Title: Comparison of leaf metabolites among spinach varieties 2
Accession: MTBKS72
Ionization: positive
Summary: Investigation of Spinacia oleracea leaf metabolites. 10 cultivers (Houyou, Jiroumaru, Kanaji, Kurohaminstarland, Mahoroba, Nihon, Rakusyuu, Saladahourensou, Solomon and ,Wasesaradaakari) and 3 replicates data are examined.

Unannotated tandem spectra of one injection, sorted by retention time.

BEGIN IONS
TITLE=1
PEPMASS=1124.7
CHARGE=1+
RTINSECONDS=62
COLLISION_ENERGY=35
863.4 2
864.5 2
898.5 2
994.6 7
995.7 7
1037.6 3
1038.7 3
1065.7 100
1066.6 88
1095.7 4
1096.6 4
1105.7 23
1106.7 23
END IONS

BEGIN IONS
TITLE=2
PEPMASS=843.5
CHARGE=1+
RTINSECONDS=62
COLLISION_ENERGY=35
554.1 81
556.0 11
820.8 100
END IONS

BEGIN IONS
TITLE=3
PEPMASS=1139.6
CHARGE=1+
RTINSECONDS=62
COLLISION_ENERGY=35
1010.7 4
1053.5 2
1081.6 100
1111.8 3
1121.7 38
END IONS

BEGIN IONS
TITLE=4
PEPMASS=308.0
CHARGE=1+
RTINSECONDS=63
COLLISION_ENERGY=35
175.0 8
180.1 4
202.0 32
208.1 7
209.2 9
216.1 2
223.0 2
238.0 2
244.0 91
245.2 12
265.9 56
280.0 100
END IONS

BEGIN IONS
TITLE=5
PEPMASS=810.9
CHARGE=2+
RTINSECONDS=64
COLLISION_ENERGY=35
308.3 4
666.0 14
680.0 56
680.9 3
722.7 16
727.7 4
736.6 100
737.5 9
788.1 18
793.2 8
801.7 5
994.4 4
1065.5 9
1066.5 4
1164.6 21
1165.6 9
1221.5 6
1222.6 5
END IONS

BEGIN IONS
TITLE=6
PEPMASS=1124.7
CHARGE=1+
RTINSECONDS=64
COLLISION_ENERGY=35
863.6 3
864.6 2
994.6 7
995.7 7
1037.7 4
1038.7 4
1065.7 100
1066.6 93
1095.7 4
1096.8 4
1105.7 22
1106.7 25
END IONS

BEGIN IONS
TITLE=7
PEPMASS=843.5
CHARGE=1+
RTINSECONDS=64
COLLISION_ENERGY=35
291.2 18
471.5 32
472.2 39
492.5 16
522.4 11
664.7 14
696.0 100
698.4 5
712.3 36
772.5 55
810.8 35
END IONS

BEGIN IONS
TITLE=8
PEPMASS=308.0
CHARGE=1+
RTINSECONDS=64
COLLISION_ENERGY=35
175.0 9
180.1 3
202.1 28
208.0 8
209.1 9
216.1 2
238.0 3
244.0 90
245.0 13
266.0 53
280.0 100
END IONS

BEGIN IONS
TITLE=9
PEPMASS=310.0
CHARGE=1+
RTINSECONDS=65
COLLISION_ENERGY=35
175.1 3
177.0 6
202.0 10
204.1 19
208.0 5
209.1 6
210.2 4
211.2 3
240.0 3
244.1 29
245.1 9
246.1 57
247.1 7
267.9 55
282.0 100
END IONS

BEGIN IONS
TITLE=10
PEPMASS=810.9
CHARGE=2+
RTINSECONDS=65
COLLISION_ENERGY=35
665.9 13
666.6 8
679.8 41
680.5 41
722.6 22
727.7 6
736.3 100
737.0 89
788.2 29
792.8 6
793.6 12
995.5 5
1065.5 12
1066.5 6
1164.5 25
1165.5 16
1221.6 11
1222.7 8
END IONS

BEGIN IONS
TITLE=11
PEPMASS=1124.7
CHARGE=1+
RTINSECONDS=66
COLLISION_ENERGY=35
863.5 2
864.5 2
994.6 6
995.7 7
1037.9 3
1038.8 4
1065.7 74
1066.6 100
1095.6 3
1096.7 4
1105.7 18
1106.7 27
END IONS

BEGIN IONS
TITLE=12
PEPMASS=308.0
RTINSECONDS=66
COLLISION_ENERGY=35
175.0 10
180.1 3
202.1 30
208.1 9
209.1 10
216.0 3
223.0 3
238.1 3
244.1 89
245.0 16
265.9 56
280.0 100
END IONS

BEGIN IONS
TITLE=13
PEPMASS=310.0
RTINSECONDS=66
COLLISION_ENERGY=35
177.1 9
180.1 2
201.9 8
204.1 20
208.1 4
209.1 5
210.0 2
240.1 2
244.0 26
245.1 5
246.1 56
247.2 7
267.9 56
281.9 100
END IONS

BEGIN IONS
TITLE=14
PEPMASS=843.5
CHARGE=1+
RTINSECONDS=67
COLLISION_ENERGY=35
323.4 33
574.8 13
753.4 100
768.8 94
END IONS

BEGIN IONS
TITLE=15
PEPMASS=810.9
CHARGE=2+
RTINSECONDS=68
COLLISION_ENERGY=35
666.1 24
679.9 51
680.5 39
722.6 25
727.7 8
736.4 100
737.0 89
788.0 21
788.8 14
793.2 15
801.9 7
994.4 9
1065.6 11
1066.6 7
1164.6 28
1165.6 18
1221.5 10
1222.6 7
END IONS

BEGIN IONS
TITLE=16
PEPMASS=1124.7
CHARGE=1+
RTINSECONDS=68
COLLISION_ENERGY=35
863.5 2
994.7 4
995.7 6
1038.7 4
1065.7 54
1066.7 100
1096.7 3
1105.6 10
1106.7 26
END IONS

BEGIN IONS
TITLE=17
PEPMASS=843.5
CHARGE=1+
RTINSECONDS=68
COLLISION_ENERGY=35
588.2 28
823.5 100
END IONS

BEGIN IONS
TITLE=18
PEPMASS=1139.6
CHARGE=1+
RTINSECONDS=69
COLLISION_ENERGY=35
1010.6 4
1053.6 2
1081.6 100
1082.7 3
1111.6 3
1121.6 37
END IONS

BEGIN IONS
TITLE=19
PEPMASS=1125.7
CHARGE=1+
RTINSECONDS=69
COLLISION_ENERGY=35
995.7 3
996.7 7
1039.6 5
1066.5 43
1067.6 100
1097.7 5
1106.8 11
1107.7 30
END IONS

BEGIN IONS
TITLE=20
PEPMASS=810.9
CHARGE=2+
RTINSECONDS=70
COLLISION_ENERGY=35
666.0 12
680.1 64
680.9 9
722.4 8
723.0 8
727.9 4
736.5 100
737.5 9
788.1 18
793.2 11
794.1 4
994.4 4
1065.5 8
1066.5 4
1164.5 19
1165.6 11
1221.6 8
1222.6 6
END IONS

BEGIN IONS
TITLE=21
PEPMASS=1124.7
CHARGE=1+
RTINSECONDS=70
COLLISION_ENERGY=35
994.6 3
995.6 6
1038.7 3
1065.7 43
1066.6 100
1067.7 2
1096.7 4
1105.7 9
1106.7 25
END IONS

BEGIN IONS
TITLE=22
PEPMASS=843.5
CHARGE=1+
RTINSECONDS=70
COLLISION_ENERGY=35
464.5 8
583.5 35
695.8 21
713.4 58
723.7 52
738.8 100
747.7 31
809.3 18
820.3 32
END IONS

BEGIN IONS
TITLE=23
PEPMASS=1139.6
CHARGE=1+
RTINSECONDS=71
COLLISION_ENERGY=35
1010.6 3
1053.7 3
1081.6 100
1082.6 3
1111.7 3
1121.6 39
END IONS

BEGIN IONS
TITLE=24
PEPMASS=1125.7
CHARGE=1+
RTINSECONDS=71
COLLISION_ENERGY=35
865.6 2
995.9 3
996.8 5
1039.7 3
1065.8 3
1066.9 34
1067.7 100
1097.8 3
1107.6 32
END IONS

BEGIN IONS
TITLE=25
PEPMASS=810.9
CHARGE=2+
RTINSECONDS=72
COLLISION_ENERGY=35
665.9 17
666.6 10
680.1 93
681.0 11
722.6 21
727.6 10
736.3 100
737.0 92
788.1 30
793.2 18
801.6 9
994.4 5
1065.5 11
1066.6 7
1164.5 28
1165.5 16
1221.6 11
1222.6 8
END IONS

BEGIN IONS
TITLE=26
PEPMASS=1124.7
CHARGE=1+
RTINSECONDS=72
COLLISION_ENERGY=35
863.5 2
864.5 2
994.7 6
995.6 6
1037.7 2
1038.6 4
1065.6 56
1066.6 100
1095.7 2
1096.7 4
1105.7 12
1106.7 25
END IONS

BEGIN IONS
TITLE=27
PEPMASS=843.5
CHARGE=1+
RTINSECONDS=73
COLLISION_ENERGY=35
710.5 100
END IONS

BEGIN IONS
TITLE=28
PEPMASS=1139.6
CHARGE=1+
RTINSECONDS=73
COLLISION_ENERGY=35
1010.6 4
1053.7 3
1081.6 100
1082.6 3
1111.6 3
1121.6 37
END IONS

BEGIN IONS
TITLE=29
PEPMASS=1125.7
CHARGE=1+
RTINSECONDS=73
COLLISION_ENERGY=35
995.6 4
996.6 7
1038.7 2
1039.7 4
1066.0 9
1066.6 64
1067.6 100
1097.8 3
1106.7 16
1107.6 23
END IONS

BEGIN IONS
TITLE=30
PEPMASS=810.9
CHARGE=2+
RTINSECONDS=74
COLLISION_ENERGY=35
666.1 21
680.0 56
681.0 7
722.3 13
723.1 11
727.6 4
736.4 100
737.1 42
788.1 28
793.6 11
802.0 5
994.5 4
1065.5 12
1066.5 5
1164.6 21
1165.6 12
1221.6 8
1222.6 6
END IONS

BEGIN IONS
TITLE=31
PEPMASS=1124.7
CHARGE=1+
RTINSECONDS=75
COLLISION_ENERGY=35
994.6 4
995.7 8
1038.7 4
1065.7 38
1066.6 100
1067.6 3
1096.6 4
1105.7 10
1106.6 23
END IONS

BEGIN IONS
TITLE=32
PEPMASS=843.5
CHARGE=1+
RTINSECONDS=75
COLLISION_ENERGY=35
558.5 11
683.1 7
717.3 14
821.3 100
END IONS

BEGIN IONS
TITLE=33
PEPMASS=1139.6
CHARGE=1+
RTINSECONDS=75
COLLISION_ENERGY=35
1010.5 4
1053.7 2
1081.6 100
1082.6 2
1111.6 4
1121.6 36
END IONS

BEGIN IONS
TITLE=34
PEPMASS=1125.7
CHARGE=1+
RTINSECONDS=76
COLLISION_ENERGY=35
995.7 5
996.7 6
1038.6 3
1039.6 6
1065.8 7
1066.6 73
1067.6 100
1068.7 2
1096.6 3
1097.8 4
1106.7 16
1107.7 27
END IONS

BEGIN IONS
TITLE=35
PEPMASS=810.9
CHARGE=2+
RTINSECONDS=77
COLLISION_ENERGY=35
666.1 21
679.9 57
680.5 41
722.5 15
723.1 10
728.1 7
736.3 100
737.0 89
788.1 34
793.5 18
801.7 7
994.4 7
1065.4 14
1066.5 6
1164.5 30
1165.5 16
1221.6 13
1222.6 9
END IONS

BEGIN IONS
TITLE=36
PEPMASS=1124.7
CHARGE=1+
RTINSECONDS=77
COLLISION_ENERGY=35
994.7 3
995.6 6
1038.6 3
1065.7 35
1066.7 100
1067.7 2
1096.7 3
1105.9 8
1106.7 24
END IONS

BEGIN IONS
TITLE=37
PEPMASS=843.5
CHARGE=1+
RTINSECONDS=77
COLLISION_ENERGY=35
411.6 93
553.8 95
566.7 96
660.4 31
683.3 44
712.4 100
753.7 44
811.6 45
END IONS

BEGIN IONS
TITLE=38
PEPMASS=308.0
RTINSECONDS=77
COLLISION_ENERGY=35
175.0 8
180.1 3
202.0 28
208.1 7
209.1 9
223.0 3
238.0 2
244.1 80
245.0 12
265.9 52
280.0 100
END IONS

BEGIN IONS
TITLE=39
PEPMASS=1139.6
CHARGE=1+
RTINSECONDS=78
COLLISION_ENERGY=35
1010.7 4
1053.6 4
1081.6 100
1082.7 2
1111.7 3
1121.6 38
END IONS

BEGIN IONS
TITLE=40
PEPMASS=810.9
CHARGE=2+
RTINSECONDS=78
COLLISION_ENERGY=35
665.9 16
666.5 9
679.9 55
680.5 44
722.4 10
723.2 10
736.3 100
737.0 87
787.9 18
788.5 20
793.3 12
801.7 7
994.5 8
1065.5 12
1066.5 7
1164.5 34
1165.6 14
1221.6 12
END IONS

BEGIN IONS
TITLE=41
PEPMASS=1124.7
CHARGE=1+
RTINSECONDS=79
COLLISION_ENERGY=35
995.7 8
1038.8 5
1065.8 31
1066.7 100
1096.7 4
1105.8 8
1106.7 28
END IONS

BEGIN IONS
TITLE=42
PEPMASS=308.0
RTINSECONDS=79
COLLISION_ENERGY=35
175.1 7
180.1 3
202.1 28
208.0 6
209.1 9
223.1 2
238.1 2
244.1 82
245.1 14
265.9 54
280.0 100
END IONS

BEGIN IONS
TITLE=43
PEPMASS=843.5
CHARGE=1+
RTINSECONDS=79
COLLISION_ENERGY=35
673.2 92
696.3 100
712.7 97
END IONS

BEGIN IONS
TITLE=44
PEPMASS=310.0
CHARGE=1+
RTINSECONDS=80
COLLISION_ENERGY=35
175.0 3
177.0 6
202.0 9
204.0 18
208.0 4
209.0 6
210.1 3
211.2 3
225.1 2
240.1 4
244.0 28
245.1 6
246.1 55
247.1 8
268.0 52
282.0 100
END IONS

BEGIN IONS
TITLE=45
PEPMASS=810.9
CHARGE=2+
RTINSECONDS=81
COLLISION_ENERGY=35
666.0 10
680.0 55
681.0 4
722.7 12
727.6 4
736.6 100
737.4 14
788.1 17
788.9 4
793.2 7
801.6 5
994.4 3
1065.4 8
1066.5 4
1164.6 17
1165.5 10
1221.5 8
1222.5 4
END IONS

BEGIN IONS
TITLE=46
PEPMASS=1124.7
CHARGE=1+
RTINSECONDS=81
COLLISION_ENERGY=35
994.6 3
995.6 7
1038.6 4
1062.7 2
1065.7 49
1066.6 100
1067.7 2
1096.8 3
1105.8 14
1106.7 22
END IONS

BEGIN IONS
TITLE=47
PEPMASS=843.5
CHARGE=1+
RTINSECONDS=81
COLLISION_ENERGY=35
714.3 33
751.8 81
756.6 46
762.2 100
826.7 13
END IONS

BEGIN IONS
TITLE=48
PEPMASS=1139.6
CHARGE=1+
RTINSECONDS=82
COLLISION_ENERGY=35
914.5 2
1010.6 4
1053.7 3
1081.6 100
1082.7 5
1111.6 3
1121.6 40
END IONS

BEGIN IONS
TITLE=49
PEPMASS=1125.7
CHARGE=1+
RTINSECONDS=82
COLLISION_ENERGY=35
864.6 2
995.7 3
996.7 8
1039.8 4
1065.7 3
1066.8 39
1067.6 100
1097.6 3
1106.7 5
1107.7 31
END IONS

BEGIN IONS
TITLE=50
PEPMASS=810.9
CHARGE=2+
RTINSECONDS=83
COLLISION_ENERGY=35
665.9 8
666.6 6
680.1 52
680.9 7
722.8 13
727.7 7
736.6 100
737.4 17
788.1 22
793.4 6
794.0 6
801.8 5
994.5 4
1065.5 7
1164.5 18
1165.6 10
1221.6 7
1222.7 5
END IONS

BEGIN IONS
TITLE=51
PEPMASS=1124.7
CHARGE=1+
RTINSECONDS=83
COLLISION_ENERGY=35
863.5 2
864.5 2
994.6 6
995.7 6
1037.7 3
1038.6 4
1065.7 77
1066.6 100
1095.7 3
1096.8 4
1105.7 17
1106.7 26
END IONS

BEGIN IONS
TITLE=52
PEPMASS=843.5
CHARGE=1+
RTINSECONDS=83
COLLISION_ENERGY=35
605.5 100
END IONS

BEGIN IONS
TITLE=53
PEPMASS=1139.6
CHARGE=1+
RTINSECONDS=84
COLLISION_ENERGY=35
1010.5 4
1053.6 3
1081.6 100
1082.5 3
1111.6 3
1121.6 42
END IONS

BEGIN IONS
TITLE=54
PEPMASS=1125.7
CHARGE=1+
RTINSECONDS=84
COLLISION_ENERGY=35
995.5 2
996.7 7
1039.7 4
1065.8 3
1066.8 34
1067.6 100
1097.7 4
1106.7 6
1107.7 23
END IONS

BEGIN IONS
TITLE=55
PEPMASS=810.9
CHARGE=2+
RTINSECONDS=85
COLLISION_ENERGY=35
308.2 3
456.3 3
666.1 10
680.0 45
681.0 5
722.7 13
736.6 100
737.4 9
788.1 19
793.7 6
801.8 4
994.5 4
1065.5 8
1066.5 4
1164.5 16
1165.6 9
1221.6 7
1222.6 4
END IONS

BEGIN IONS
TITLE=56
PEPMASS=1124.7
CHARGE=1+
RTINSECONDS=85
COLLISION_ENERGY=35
863.6 2
994.7 8
995.7 6
1037.6 4
1038.6 4
1065.7 100
1066.6 88
1095.6 3
1096.7 4
1105.7 21
1106.7 23
END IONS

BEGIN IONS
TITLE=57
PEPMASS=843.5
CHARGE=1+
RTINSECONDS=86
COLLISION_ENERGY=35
465.2 6
699.6 4
819.0 10
826.3 100
834.4 8
END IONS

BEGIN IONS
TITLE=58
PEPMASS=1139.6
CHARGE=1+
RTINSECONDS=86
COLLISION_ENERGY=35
1010.5 3
1053.6 4
1081.6 100
1082.6 4
1111.7 4
1121.6 38
END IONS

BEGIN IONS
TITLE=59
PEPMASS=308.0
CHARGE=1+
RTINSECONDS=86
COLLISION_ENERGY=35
175.0 9
180.0 4
202.0 27
208.1 7
209.2 8
216.2 2
244.0 81
245.1 13
266.0 47
280.0 100
END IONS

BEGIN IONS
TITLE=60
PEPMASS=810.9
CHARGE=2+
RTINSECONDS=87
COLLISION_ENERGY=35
666.1 24
671.5 5
679.9 48
680.5 42
722.6 18
727.7 6
736.4 100
737.0 79
788.2 28
793.4 18
801.7 6
994.5 7
1065.5 12
1066.5 6
1164.5 27
1165.6 16
1221.6 14
1222.6 6
END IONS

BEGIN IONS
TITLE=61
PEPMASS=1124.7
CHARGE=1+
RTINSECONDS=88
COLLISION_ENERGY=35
863.6 2
994.5 5
995.6 8
1037.6 2
1038.5 4
1065.7 77
1066.6 100
1067.4 3
1095.6 3
1096.6 5
1105.7 18
1106.7 25
END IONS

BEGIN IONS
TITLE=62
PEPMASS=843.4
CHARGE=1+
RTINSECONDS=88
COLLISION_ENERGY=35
414.6 10
567.7 63
696.5 100
717.3 49
734.8 59
803.3 50
826.6 12
END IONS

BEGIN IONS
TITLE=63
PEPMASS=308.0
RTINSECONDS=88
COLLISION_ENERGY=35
175.0 7
180.1 4
202.0 26
208.1 8
209.1 10
216.1 3
222.9 2
238.1 2
244.1 87
245.1 12
266.0 50
280.0 100
END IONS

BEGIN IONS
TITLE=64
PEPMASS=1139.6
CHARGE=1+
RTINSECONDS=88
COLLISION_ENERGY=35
1010.5 4
1053.5 3
1081.5 100
1082.7 3
1111.8 3
1121.6 39
END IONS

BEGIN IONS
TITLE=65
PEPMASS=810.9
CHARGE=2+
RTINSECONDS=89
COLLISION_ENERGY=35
308.3 7
665.9 14
666.6 10
680.1 83
680.9 13
722.8 20
727.7 11
736.3 90
737.0 100
787.8 16
788.5 23
793.2 8
994.6 7
1065.5 15
1066.5 10
1164.4 35
1165.4 20
1221.5 17
END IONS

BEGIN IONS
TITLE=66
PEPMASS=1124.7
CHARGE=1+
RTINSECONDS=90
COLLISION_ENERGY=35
994.6 4
995.6 7
1038.6 4
1062.7 2
1065.8 48
1066.7 100
1096.6 5
1105.8 8
1106.7 28
END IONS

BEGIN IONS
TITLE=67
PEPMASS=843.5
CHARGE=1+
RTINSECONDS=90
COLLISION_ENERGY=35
658.5 7
761.4 70
793.6 7
820.5 100
825.1 54
END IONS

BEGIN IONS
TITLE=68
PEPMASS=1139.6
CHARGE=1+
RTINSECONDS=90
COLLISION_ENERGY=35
1010.6 4
1053.6 3
1081.5 100
1111.6 4
1121.6 37
END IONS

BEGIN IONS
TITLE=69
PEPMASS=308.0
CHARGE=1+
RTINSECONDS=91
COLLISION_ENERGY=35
175.1 8
180.1 3
202.0 29
208.1 7
209.2 8
216.1 2
238.0 3
244.1 90
245.0 12
266.0 52
280.1 100
END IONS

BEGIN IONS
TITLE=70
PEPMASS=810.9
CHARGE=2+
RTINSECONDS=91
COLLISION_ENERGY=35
666.2 23
679.8 45
680.5 32
722.6 17
728.0 9
736.3 100
737.0 64
788.1 24
792.9 4
793.6 12
801.7 6
994.5 6
1065.5 11
1066.6 6
1164.5 25
1165.5 14
1221.6 11
1222.6 5
END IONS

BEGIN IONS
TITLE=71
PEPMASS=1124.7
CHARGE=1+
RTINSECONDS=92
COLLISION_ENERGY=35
864.7 2
994.8 5
995.6 8
1037.6 3
1038.6 4
1065.7 66
1066.6 100
1067.6 3
1096.6 4
1105.7 14
1106.6 31
END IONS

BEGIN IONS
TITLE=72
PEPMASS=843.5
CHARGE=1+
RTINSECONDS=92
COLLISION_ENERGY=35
769.1 95
811.0 59
815.7 88
821.1 100
825.2 42
827.7 81
END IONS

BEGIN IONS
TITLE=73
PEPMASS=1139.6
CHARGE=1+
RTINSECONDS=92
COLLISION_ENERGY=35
1010.5 4
1053.6 3
1081.6 100
1082.6 2
1111.6 4
1121.6 40
END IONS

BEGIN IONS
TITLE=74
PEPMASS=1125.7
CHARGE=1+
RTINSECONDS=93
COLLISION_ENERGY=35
864.6 3
995.6 4
996.7 7
1038.6 3
1039.7 4
1063.8 2
1066.6 77
1067.7 100
1096.7 2
1097.7 5
1106.7 16
1107.7 28
END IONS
